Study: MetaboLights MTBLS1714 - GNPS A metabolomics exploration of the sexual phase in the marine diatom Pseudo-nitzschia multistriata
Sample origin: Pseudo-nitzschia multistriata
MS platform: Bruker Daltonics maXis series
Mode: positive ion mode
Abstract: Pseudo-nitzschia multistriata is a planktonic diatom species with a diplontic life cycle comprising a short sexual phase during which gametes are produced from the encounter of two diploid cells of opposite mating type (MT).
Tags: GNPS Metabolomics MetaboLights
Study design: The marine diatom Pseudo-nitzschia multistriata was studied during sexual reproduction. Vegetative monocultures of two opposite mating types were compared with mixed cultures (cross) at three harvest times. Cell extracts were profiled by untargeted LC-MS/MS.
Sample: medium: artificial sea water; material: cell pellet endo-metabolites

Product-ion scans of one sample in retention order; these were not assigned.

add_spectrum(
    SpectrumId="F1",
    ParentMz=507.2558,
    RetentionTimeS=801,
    msms=[(86.096,5),(125.000,6),(184.073,52),(507.256,100)]
)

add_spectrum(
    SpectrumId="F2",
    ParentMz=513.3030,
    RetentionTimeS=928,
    msms=[(86.096,2),(184.073,13),(513.303,100)]
)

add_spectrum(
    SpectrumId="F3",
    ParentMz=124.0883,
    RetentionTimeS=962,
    msms=[(122.096,19),(124.087,100)]
)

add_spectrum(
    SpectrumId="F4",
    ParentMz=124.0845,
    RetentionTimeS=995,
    msms=[(83.060,5),(122.096,22),(124.087,100)]
)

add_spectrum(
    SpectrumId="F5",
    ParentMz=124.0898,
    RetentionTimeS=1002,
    msms=[(83.060,6),(122.097,18),(124.087,100)]
)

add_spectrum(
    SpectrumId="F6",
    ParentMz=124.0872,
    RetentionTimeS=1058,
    msms=[(122.097,22),(124.087,100)]
)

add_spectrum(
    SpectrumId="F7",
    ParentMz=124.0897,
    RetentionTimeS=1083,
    msms=[(83.060,5),(122.096,23),(124.087,100)]
)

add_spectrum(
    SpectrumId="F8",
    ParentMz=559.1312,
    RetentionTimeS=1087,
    msms=[(288.921,4),(559.131,100)]
)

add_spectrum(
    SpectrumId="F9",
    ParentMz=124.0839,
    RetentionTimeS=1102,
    msms=[(83.061,5),(122.096,27),(124.087,100)]
)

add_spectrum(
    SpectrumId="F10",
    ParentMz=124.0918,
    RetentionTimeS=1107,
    msms=[(83.060,20),(122.097,100)]
)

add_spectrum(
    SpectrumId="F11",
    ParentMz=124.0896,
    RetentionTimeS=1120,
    msms=[(83.060,5),(122.097,28),(124.087,100)]
)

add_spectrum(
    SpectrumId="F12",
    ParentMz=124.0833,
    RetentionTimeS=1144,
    msms=[(79.054,4),(83.060,8),(122.096,28),(124.087,100)]
)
